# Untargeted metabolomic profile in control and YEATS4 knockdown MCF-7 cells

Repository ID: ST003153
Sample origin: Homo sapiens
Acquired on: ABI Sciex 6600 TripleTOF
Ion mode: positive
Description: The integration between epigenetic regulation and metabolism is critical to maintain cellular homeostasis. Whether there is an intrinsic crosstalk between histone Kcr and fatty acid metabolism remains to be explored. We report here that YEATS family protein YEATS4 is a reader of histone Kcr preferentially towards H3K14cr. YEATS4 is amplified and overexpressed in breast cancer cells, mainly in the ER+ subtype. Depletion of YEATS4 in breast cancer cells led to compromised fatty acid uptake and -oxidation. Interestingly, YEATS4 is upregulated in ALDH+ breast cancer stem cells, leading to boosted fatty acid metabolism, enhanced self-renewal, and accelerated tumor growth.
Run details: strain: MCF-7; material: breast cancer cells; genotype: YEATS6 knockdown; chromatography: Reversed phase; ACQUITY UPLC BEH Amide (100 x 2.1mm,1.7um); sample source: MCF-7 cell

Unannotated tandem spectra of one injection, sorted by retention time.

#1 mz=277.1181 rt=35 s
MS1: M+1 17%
272.2677  1826 / 254.2607  9999 / 212.2514  597 / 133.0692  2793 / 107.0902  597 / 100.0783  1493 / 99.0448  597 / 86.0637  1194 / 85.0355  597 / 81.0339  1194 / 79.0536  597 / 72.0797  298 / 71.0928  298 / 69.0389  597 / 57.0714  597 / 53.0283  298 / 45.0307  298 / 43.0176  298

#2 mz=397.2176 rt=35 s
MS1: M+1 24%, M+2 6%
199.1177  242 / 119.0885  9999 / 91.0559  351 / 69.0330  292

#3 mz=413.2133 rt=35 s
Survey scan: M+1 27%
279.1328  434 / 151.0795  557 / 135.0837  776 / 133.0708  9999 / 129.0583  4831 / 119.0885  828 / 111.0456  1451 / 107.0873  432 / 105.0710  410 / 99.0462  846 / 85.0304  220 / 83.0502  1363 / 81.0352  1161 / 69.0354  1885 / 61.0299  263

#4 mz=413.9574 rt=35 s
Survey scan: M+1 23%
280.1362  731 / 152.0831  547 / 151.0813  785 / 135.0854  1168 / 134.0697  4951 / 133.0692  9999 / 130.0612  1990 / 129.0583  6523 / 119.0916  556 / 112.0489  705 / 111.0470  2026 / 107.0888  870 / 99.0462  1304 / 84.0560  574 / 83.0502  2070 / 81.0364  2235 / 70.0373  624 / 69.0365  2042

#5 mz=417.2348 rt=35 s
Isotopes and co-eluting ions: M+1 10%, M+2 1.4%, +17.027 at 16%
121.0968  1226 / 120.0937  6093 / 119.0901  9999 / 91.0559  203

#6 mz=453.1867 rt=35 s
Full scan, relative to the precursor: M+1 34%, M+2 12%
453.1855  6254 / 133.0659  210 / 121.0984  1091 / 120.0921  7450 / 119.0885  9999 / 91.0545  299

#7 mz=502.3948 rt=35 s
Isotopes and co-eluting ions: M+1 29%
485.3633  1625 / 359.2182  5429 / 291.2455  5942 / 271.1650  1057 / 247.2153  2614 / 209.1242  2920 / 177.1202  3159 / 165.0974  4880 / 147.0832  986 / 133.0886  9999 / 121.0690  3000 / 119.0885  2469 / 89.0620  7953 / 88.0767  2308 / 85.1030  1910 / 71.0868  4255 / 57.0735  972 / 45.0345  2802

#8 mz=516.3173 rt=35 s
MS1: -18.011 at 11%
485.3664  535 / 359.2182  908 / 291.2480  1216 / 253.1459  222 / 247.2242  297 / 209.1242  371 / 177.1202  477 / 165.0956  424 / 147.0866  222 / 133.0886  1132 / 121.0690  222 / 119.0901  551 / 102.0932  8207 / 101.0733  222 / 89.0607  682 / 85.1094  222 / 71.0892  297 / 60.0458  9999

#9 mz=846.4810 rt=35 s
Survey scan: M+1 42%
432.2541  677 / 415.2298  9999 / 281.1510  272 / 119.0901  911

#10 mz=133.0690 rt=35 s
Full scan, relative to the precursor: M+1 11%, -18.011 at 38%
117.0741  1999 / 105.0753  7997 / 104.0650  3999 / 103.0638  3999 / 91.0585  3999 / 79.0573  9999 / 77.0398  6000 / 70.9707  1714 / 64.9251  1714 / 61.9445  1714 / 59.9684  1999 / 54.0267  1714 / 53.0385  1714 / 51.0233  1714 / 49.9270  1714 / 45.0382  1714 / 44.0505  1999 / 42.9964  1714

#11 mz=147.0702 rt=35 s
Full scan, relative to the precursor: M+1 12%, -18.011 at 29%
133.9589  2500 / 117.0681  2500 / 105.9573  2500 / 105.0493  2500 / 102.9554  2500 / 92.0576  5000 / 85.0355  2500 / 84.0418  2500 / 80.9314  2500 / 74.0279  2500 / 71.0477  2500 / 69.0400  2500 / 64.9285  9999 / 57.0310  2500 / 55.0187  2500 / 53.0273  2500 / 44.9665  2142 / 43.0231  2500

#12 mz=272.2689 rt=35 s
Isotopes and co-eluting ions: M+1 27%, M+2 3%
272.2698  876 / 254.2605  9999 / 212.2430  624 / 118.0891  479 / 104.0721  256 / 100.0768  2942 / 86.0611  2378 / 72.0820  381 / 71.0856  418 / 70.0655  365 / 58.0651  641 / 57.0713  763 / 43.0544  230

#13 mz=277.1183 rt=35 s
272.2651  1750 / 254.2582  9999 / 133.0658  3032 / 118.0845  875 / 109.0317  875 / 107.0887  875 / 105.0724  875 / 100.0796  2522 / 99.0419  875 / 86.0637  875 / 85.0290  438 / 81.0364  1312 / 72.0760  438 / 71.0856  438 / 69.0341  438 / 58.0683  438 / 57.0575  438 / 43.0185  875

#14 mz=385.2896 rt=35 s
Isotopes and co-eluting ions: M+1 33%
145.1058  2246 / 133.1031  2031 / 131.0889  3230 / 121.1044  1504 / 119.0884  3054 / 117.0726  2256 / 107.0887  2895 / 105.0724  5073 / 95.0877  4123 / 93.0717  7572 / 91.0558  7480 / 81.0705  5790 / 79.0560  9999 / 77.0398  1625 / 69.0715  1429 / 67.0564  6894 / 57.0341  1297 / 55.0563  1282

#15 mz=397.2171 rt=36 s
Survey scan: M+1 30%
119.0884  9999 / 105.0738  254 / 91.0544  278 / 69.0330  240

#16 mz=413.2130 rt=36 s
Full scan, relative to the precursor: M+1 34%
279.1325  511 / 151.0794  651 / 135.0853  673 / 133.0690  9999 / 129.0582  4336 / 119.0884  459 / 111.0484  1207 / 107.0887  507 / 105.0738  281 / 99.0447  706 / 83.0514  1406 / 81.0364  1083 / 71.0500  209 / 69.0353  1481 / 61.0287  201

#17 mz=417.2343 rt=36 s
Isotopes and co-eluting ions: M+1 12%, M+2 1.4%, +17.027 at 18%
121.0967  1080 / 120.0936  5478 / 119.0900  9999

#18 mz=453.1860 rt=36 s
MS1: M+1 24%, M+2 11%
453.1821  9999 / 121.0967  1323 / 120.0936  5746 / 119.0900  9599 / 91.0558  278

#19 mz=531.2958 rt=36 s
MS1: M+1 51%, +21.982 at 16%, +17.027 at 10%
453.1821  1428 / 263.1391  224 / 135.0804  224 / 133.0707  1512 / 119.0884  9999 / 116.0742  464 / 111.0440  224

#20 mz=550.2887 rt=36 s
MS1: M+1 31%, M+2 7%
136.0655  9999 / 119.0884  1163

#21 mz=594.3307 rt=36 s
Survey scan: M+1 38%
415.2267  520 / 281.1507  290 / 180.1083  9999 / 135.0820  368 / 120.0843  1855 / 119.0884  3420

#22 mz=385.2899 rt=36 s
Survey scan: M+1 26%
145.1109  1481 / 133.1063  1778 / 131.0905  3166 / 129.0757  1110 / 121.1044  1261 / 119.0884  4089 / 117.0726  2964 / 107.0887  2459 / 105.0724  5068 / 95.0877  3640 / 93.0730  7568 / 91.0571  9999 / 81.0730  6323 / 79.0573  9486 / 77.0410  1583 / 67.0564  8642 / 57.0363  1258 / 55.0563  1170

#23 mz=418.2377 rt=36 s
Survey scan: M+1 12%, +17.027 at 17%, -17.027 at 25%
387.2074  396 / 331.1394  1482 / 147.0677  485 / 129.0582  358 / 122.1040  256 / 121.0952  2477 / 120.0920  9999 / 119.0900  9799 / 111.0484  256 / 105.0724  3672 / 91.0558  256 / 85.0290  256 / 69.0330  388

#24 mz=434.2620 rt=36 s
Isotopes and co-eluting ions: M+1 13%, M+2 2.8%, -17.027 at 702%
148.0716  241 / 147.0694  384 / 137.0903  1018 / 136.0884  2220 / 135.0853  2751 / 130.0627  222 / 129.0582  660 / 121.0936  1251 / 120.0920  5790 / 119.0884  9999 / 108.0887  365 / 107.0872  531 / 85.0290  215 / 70.0396  307 / 69.0353  856

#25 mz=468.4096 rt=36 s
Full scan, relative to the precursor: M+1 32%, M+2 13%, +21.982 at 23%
300.2966  508 / 283.1951  1404 / 212.1652  508 / 177.1182  1606 / 169.2035  508 / 137.0903  508 / 136.0917  847 / 135.0869  2966 / 133.0869  7114 / 121.0936  508 / 120.0936  1913 / 119.0884  3930 / 107.0872  508 / 89.0606  9999 / 85.1029  1154 / 71.0880  847 / 57.0713  508 / 45.0335  1089

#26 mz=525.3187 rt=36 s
415.2295  1015 / 281.1531  715 / 135.0836  1234 / 129.0582  236 / 119.0884  9999 / 111.0573  1489 / 69.0353  236

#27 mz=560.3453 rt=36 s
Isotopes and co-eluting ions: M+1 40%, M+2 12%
415.2295  836 / 281.1484  404 / 146.1233  9999 / 135.0836  940 / 119.0900  5995 / 86.1002  1526

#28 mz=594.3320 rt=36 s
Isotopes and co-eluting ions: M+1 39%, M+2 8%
415.2267  638 / 281.1507  500 / 180.1083  9999 / 163.0810  206 / 146.1216  1175 / 135.0836  713 / 120.0859  1929 / 119.0869  4028 / 86.1002  301

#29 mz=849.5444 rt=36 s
849.5430  2715 / 831.5382  332 / 521.2914  307 / 385.2906  9999 / 311.2491  673 / 293.2394  579 / 180.1102  798 / 119.0884  428

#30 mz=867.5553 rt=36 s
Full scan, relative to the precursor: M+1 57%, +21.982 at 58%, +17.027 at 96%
867.5461  1200 / 385.2906  9999 / 311.2442  240

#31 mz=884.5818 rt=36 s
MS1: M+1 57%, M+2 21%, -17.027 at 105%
867.5544  219 / 385.2906  9999

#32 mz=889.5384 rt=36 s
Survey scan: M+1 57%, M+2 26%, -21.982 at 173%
889.5356  9999 / 505.2543  3669 / 407.2696  149 / 385.2906  4621

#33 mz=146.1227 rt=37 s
86.1002  9999 / 69.0727  2126 / 57.0596  220 / 44.0515  6894 / 43.0563  4113 / 41.0406  2883

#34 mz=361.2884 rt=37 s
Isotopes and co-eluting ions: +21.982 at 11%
147.1222  2461 / 133.1031  3134 / 129.0581  3554 / 121.1044  2873 / 120.0843  3818 / 119.0854  2964 / 107.0901  2739 / 105.0709  6103 / 95.0877  8061 / 93.0717  9999 / 91.0571  5712 / 83.0860  1725 / 81.0705  8251 / 79.0573  7162 / 69.0715  2044 / 67.0553  8529 / 57.0341  2568 / 55.0552  3081

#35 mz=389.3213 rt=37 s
333.1448  1727 / 133.1047  4572 / 121.1060  2927 / 119.0884  2942 / 109.1065  1517 / 107.0887  4045 / 106.0774  2702 / 105.0709  7021 / 95.0864  6611 / 93.0703  7841 / 91.0584  3584 / 81.0705  9999 / 79.0560  8144 / 69.0715  2341 / 67.0576  4819 / 65.0383  1214 / 57.0341  2868 / 55.0563  1517

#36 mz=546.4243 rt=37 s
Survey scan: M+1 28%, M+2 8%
529.3925  2141 / 403.2493  1941 / 335.2696  558 / 315.1913  316 / 291.2429  1957 / 247.2129  857 / 221.1466  342 / 209.1240  685 / 177.1181  1432 / 165.0954  871 / 133.0901  3034 / 121.0673  506 / 119.0900  9999 / 91.0571  256 / 89.0633  2281 / 85.1029  454 / 71.0868  1072 / 45.0335  421

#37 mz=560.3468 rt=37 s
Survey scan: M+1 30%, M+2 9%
529.3957  219 / 415.2295  852 / 403.2493  221 / 281.1483  446 / 146.1216  9999 / 135.0836  953 / 133.0917  208 / 119.0884  6093 / 86.0989  1900

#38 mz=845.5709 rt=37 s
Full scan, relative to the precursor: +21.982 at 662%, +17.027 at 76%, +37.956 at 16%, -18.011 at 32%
845.5660  4838 / 747.6041  485 / 673.5727  921 / 506.2498  485 / 415.2237  1881 / 389.3203  648 / 387.2958  1252 / 386.2815  809 / 385.2850  4465 / 363.3075  6620 / 362.2929  648 / 361.2878  1345 / 281.1530  485 / 146.1216  9999 / 135.0869  886 / 119.0884  4223 / 95.0864  324 / 86.1015  2035

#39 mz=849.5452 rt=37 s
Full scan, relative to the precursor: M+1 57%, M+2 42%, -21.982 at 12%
849.5388  2563 / 845.5620  503 / 831.5259  454 / 521.2817  307 / 418.2332  201 / 417.2307  369 / 416.2266  331 / 415.2295  252 / 387.2986  504 / 385.2878  9999 / 383.2766  201 / 367.3286  289 / 363.3048  366 / 361.2852  201 / 311.2466  665 / 293.2369  658 / 269.2358  201

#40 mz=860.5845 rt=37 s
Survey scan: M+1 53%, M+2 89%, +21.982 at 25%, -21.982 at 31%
849.5306  1291 / 843.5607  314 / 831.5300  418 / 671.5317  314 / 387.2986  523 / 386.2953  523 / 385.2878  9999 / 378.3210  314 / 361.2852  8266 / 360.2841  314 / 359.2658  660 / 309.2292  209 / 293.2297  209 / 287.2442  209 / 269.2335  418 / 223.1575  314 / 211.1490  314 / 57.0724  209

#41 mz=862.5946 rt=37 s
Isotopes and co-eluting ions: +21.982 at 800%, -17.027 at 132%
860.5192  633 / 845.5660  844 / 673.5544  633 / 524.2314  633 / 387.2986  2431 / 386.2981  1055 / 385.2905  9999 / 380.3274  422 / 379.3413  422 / 378.3156  422 / 363.3021  8959 / 362.2929  1055 / 361.2852  5292 / 359.2712  633 / 293.2393  422 / 271.2504  422 / 239.1721  422 / 133.1047  422

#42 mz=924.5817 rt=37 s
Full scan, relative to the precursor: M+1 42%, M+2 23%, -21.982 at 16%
906.5583  1363 / 540.2933  8632 / 538.2764  909 / 522.2833  909 / 442.3101  3959 / 441.3028  909 / 440.2966  909 / 387.3014  1818 / 386.3036  909 / 385.2905  9999 / 363.2994  6773 / 362.2796  454 / 361.2958  909 / 303.8235  454 / 271.2110  454 / 251.7300  454 / 237.7484  454 / 202.9573  454

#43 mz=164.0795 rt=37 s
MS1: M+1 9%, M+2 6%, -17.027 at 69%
104.0564  478 / 88.0423  629 / 87.0285  861 / 84.0482  392 / 61.0123  9999 / 56.0524  5815

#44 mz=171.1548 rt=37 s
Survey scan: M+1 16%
144.0868  365 / 143.0629  365 / 104.0592  547 / 89.0752  1146 / 88.0462  365 / 87.0298  547 / 83.0885  4367 / 72.0450  9999 / 61.0112  6000 / 56.0514  3364 / 55.0552  3759 / 46.0654  3340

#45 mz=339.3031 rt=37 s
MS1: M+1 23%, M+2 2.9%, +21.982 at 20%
339.3063  2431 / 135.1228  2475 / 121.1044  3083 / 111.1180  1290 / 109.1051  2281 / 107.0901  1985 / 97.1032  4043 / 95.0864  4997 / 93.0703  2173 / 83.0873  6972 / 81.0718  4409 / 79.0560  1803 / 71.0868  1994 / 69.0715  9999 / 67.0553  3823 / 57.0352  3415 / 55.0563  4978 / 41.0406  1018

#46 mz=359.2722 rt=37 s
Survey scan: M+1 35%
339.3063  4914 / 131.0873  3891 / 121.1029  4941 / 119.0900  2788 / 109.1021  5180 / 107.0872  4941 / 105.0724  4821 / 97.1018  3757 / 95.0850  4834 / 93.0744  6850 / 91.0558  8300 / 83.0898  2788 / 81.0705  9999 / 79.0560  5390 / 69.0703  7807 / 67.0553  8378 / 57.0373  2231 / 55.0542  4077

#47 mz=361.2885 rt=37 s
361.2852  1774 / 147.1222  1832 / 133.1047  2751 / 131.0889  1832 / 129.0613  2038 / 121.1029  3252 / 119.0854  2959 / 107.0872  3318 / 105.0709  6796 / 95.0877  8402 / 93.0717  9999 / 91.0544  8027 / 81.0718  7885 / 79.0573  5327 / 69.0727  2627 / 67.0564  7675 / 57.0331  1545 / 55.0573  1545

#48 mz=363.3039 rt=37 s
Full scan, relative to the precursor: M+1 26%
363.3075  5190 / 135.1228  2003 / 133.1063  1445 / 123.1202  1700 / 121.1044  4460 / 109.1036  4336 / 107.0887  5205 / 105.0695  1445 / 95.0891  8085 / 93.0717  6230 / 91.0611  1156 / 83.0873  1445 / 81.0718  9999 / 79.0560  3784 / 69.0727  4170 / 67.0564  7968 / 57.0331  3798 / 55.0563  1445

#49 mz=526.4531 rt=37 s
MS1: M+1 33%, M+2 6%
526.4540  721 / 509.4232  961 / 363.3048  961 / 327.2076  6220 / 283.1809  961 / 239.1547  1201 / 221.1445  961 / 177.1163  3061 / 133.0901  9999 / 119.0915  961 / 111.0603  721 / 109.1065  721 / 99.1189  721 / 89.0633  8139 / 85.1029  721 / 59.0523  481 / 57.0745  481 / 45.0354  481

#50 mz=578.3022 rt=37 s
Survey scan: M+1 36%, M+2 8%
415.2266  274 / 164.0804  9999 / 147.0507  794 / 135.0820  282 / 119.0884  2012 / 104.0549  973

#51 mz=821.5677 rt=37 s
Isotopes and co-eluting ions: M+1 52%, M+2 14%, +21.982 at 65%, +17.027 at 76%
821.5704  1460 / 649.5394  366 / 385.2878  5371 / 339.3037  9999 / 311.2516  403 / 164.0804  1207 / 119.0900  327 / 104.0578  298

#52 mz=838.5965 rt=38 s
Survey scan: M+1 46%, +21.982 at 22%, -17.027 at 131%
385.2905  7446 / 339.3037  9999

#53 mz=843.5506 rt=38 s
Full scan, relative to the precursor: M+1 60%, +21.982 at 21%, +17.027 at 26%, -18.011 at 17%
843.5525  9999 / 649.5322  200 / 505.2511  2326 / 459.2666  1891 / 387.3041  181 / 385.2878  4521 / 361.2905  996 / 340.3036  181 / 339.3037  7768

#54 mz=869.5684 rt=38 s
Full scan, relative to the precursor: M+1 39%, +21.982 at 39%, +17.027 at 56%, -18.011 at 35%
869.5672  9999 / 851.5512  638 / 843.5566  8134 / 833.5331  479 / 697.5414  794 / 505.2448  2690 / 459.2606  1086 / 389.3286  479 / 387.3069  9545 / 386.2981  5292 / 385.2878  8769 / 361.2985  479 / 339.2907  479 / 312.2491  479 / 311.2491  1083 / 293.2369  479 / 129.0549  319 / 95.0822  319

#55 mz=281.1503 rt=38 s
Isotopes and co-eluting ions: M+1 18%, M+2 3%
151.0379  644 / 150.0292  644 / 135.0836  5698 / 111.0469  644 / 107.0886  9999 / 105.0738  860 / 91.0584  1075 / 85.0328  2339 / 83.0514  860 / 81.0388  430 / 79.0573  430 / 73.0325  430 / 71.0559  430 / 69.0364  8295 / 61.0320  860 / 59.0502  430 / 57.0373  2641 / 43.0194  430

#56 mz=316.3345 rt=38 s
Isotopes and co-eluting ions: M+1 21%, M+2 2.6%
316.3325  9408 / 106.0890  9999 / 88.0792  4199 / 85.1028  1725 / 71.0867  3401 / 70.0690  1119 / 57.0713  4150 / 43.0544  721 / 41.0388  254

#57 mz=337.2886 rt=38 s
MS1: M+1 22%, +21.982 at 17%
316.3325  4443 / 123.1186  2446 / 121.1028  1110 / 109.1065  4004 / 107.0901  1605 / 106.0875  1373 / 105.0723  1254 / 97.1032  1518 / 95.0877  7280 / 93.0716  2430 / 91.0571  2217 / 83.0898  3215 / 81.0717  9999 / 79.0547  2384 / 69.0715  7001 / 67.0541  7348 / 57.0352  1930 / 55.0552  4404

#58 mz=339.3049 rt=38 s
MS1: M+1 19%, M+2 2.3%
339.3062  1514 / 135.1211  2001 / 121.1044  2380 / 111.1195  1237 / 109.1050  2430 / 107.0886  1831 / 97.1046  4094 / 95.0863  5151 / 93.0716  2272 / 83.0885  6503 / 81.0717  4841 / 79.0573  1440 / 71.0856  1678 / 69.0715  9999 / 67.0564  3227 / 57.0341  2995 / 55.0552  5190 / 43.0553  1544

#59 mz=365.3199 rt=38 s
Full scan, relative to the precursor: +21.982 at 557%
339.3062  2362 / 149.1354  1620 / 135.1211  2025 / 123.1202  1620 / 121.1044  2381 / 111.0824  1620 / 109.1050  4367 / 107.0886  2025 / 97.1046  4135 / 95.0863  8642 / 93.0703  2632 / 83.0872  5122 / 81.0717  6044 / 71.0903  1620 / 69.0703  6440 / 67.0564  9999 / 57.0352  2710 / 55.0552  3105

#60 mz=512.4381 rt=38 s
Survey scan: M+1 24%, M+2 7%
495.4055  255 / 327.2177  946 / 281.1459  360 / 239.1568  255 / 177.1162  551 / 147.0711  255 / 135.0852  4423 / 133.0901  1239 / 129.0565  407 / 119.0884  9999 / 107.0886  489 / 91.0557  255 / 89.0606  1374 / 69.0341  384 / 45.0335  319

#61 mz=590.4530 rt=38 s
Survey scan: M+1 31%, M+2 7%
590.4521  4572 / 573.4200  9584 / 447.2745  4707 / 335.2694  2322 / 291.2452  6625 / 247.2150  1407 / 221.1465  1629 / 209.1219  1094 / 177.1162  5595 / 165.0954  2131 / 133.0901  9999 / 131.0744  1256 / 121.0688  1027 / 89.0619  7031 / 87.0455  956 / 85.1015  1930 / 71.0879  1352 / 45.0353  964

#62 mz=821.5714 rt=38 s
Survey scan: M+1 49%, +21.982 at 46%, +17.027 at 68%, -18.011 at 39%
821.5741  2209 / 649.5535  391 / 590.4521  309 / 573.4234  750 / 447.2686  402 / 385.2904  4470 / 339.3010  9999 / 337.2874  256 / 335.2669  384 / 311.2465  583 / 293.2368  275 / 291.2404  403 / 133.0933  216

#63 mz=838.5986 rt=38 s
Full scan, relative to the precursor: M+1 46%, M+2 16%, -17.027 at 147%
821.5620  236 / 387.3040  203 / 385.2876  6635 / 339.3036  9999 / 337.2874  220

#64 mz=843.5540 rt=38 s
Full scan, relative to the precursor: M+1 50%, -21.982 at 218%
843.5522  9999 / 825.5427  183 / 671.5169  130 / 649.5427  130 / 507.2715  130 / 506.2560  130 / 505.2509  2524 / 459.2664  1088 / 457.2508  130 / 407.2779  130 / 390.3246  130 / 387.2985  130 / 385.2876  3506 / 361.2904  867 / 340.3087  130 / 339.3062  4094 / 293.2416  97 / 269.2334  97

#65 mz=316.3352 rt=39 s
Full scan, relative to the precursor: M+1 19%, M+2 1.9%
316.3375  9999 / 106.0904  8149 / 88.0779  4177 / 85.1041  1479 / 71.0879  2229 / 70.0678  1175 / 57.0713  2274 / 43.0563  261

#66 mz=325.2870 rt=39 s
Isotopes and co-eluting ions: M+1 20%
316.3325  9999 / 121.1044  1294 / 111.1210  696 / 109.1021  628 / 107.0872  748 / 106.0904  4170 / 97.1018  885 / 95.0877  3283 / 93.0716  1333 / 88.0779  1076 / 83.0872  1991 / 81.0743  1235 / 79.0573  715 / 71.0879  1456 / 69.0715  2890 / 67.0553  1432 / 57.0702  1609 / 55.0541  1527

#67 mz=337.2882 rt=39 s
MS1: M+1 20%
133.1014  1073 / 123.1217  1387 / 121.1028  1348 / 119.0899  1667 / 109.1021  3081 / 107.0916  1573 / 105.0723  1448 / 97.1046  1736 / 95.0877  7958 / 93.0716  4384 / 91.0557  1001 / 83.0885  3620 / 81.0705  9999 / 79.0560  2243 / 69.0715  6293 / 67.0564  7245 / 57.0352  3674 / 55.0541  3037

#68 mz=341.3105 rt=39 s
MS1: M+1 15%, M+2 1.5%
341.3102  3110 / 123.1233  2033 / 121.1075  2033 / 109.1021  3715 / 107.0886  2033 / 97.1018  2954 / 95.0891  6318 / 93.0716  2541 / 84.0920  3679 / 83.0885  7641 / 81.0717  5375 / 71.0879  2033 / 70.0761  2033 / 69.0703  9999 / 67.0599  2033 / 58.0372  2033 / 57.0702  6865 / 55.0541  5410

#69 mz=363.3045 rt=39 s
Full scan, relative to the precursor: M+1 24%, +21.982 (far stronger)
363.3020  8935 / 149.1371  1710 / 135.1162  1446 / 133.1063  2169 / 123.1186  1808 / 121.1075  1887 / 109.1036  5517 / 107.0886  3088 / 97.1018  1349 / 95.0877  9999 / 93.0716  3838 / 91.0571  1771 / 83.0872  1710 / 81.0717  8422 / 79.0560  3523 / 69.0715  4641 / 67.0553  6786 / 57.0352  1562

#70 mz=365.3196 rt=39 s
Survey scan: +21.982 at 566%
365.3165  3674 / 363.3073  1642 / 135.1211  1642 / 121.1059  2639 / 109.1036  6801 / 107.0916  2405 / 97.1046  1642 / 95.0863  9999 / 93.0730  3833 / 91.0571  2053 / 83.0872  6645 / 81.0705  8036 / 79.0573  1642 / 69.0703  5707 / 67.0541  6908 / 57.0331  2658 / 55.0552  3645 / 41.0397  821

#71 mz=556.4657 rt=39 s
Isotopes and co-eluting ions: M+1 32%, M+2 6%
556.4648  1111 / 539.4311  2563 / 371.2444  8749 / 327.2202  1243 / 301.2787  845 / 283.1808  676 / 265.1741  929 / 257.2473  676 / 239.1590  676 / 221.1465  2165 / 177.1181  6640 / 133.0901  9999 / 99.1160  507 / 89.0619  9052 / 85.1041  676 / 73.0661  845 / 71.0879  845 / 45.0363  676

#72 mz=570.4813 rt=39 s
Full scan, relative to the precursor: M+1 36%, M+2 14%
570.4758  1398 / 553.4620  1349 / 371.2417  9999 / 327.2253  620 / 283.1855  827 / 265.1810  827 / 221.1465  1806 / 177.1199  4587 / 156.0724  1200 / 133.0884  9774 / 131.0760  413 / 99.1174  413 / 89.0619  6874 / 87.0469  413 / 85.1080  413 / 57.0734  413 / 45.0344  827 / 43.0185  413

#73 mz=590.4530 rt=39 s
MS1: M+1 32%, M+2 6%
590.4487  3733 / 573.4268  8964 / 447.2805  3610 / 335.2694  1804 / 291.2404  6171 / 247.2128  2313 / 235.1400  856 / 221.1423  1550 / 209.1199  1045 / 177.1181  5854 / 165.0954  1965 / 133.0884  9999 / 131.0728  792 / 89.0606  7260 / 87.0455  953 / 85.1054  1544 / 71.0867  2059 / 45.0335  928

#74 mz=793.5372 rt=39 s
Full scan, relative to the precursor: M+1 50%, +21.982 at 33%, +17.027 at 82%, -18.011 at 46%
793.5313  1715 / 775.5462  250 / 621.5165  370 / 590.4521  560 / 573.4234  1527 / 483.2750  250 / 447.2864  414 / 385.2931  5063 / 340.3035  1517 / 339.3010  2121 / 335.2797  250 / 311.2688  9999 / 293.2368  250 / 291.2428  541 / 269.2288  312 / 165.0954  250 / 133.0917  724
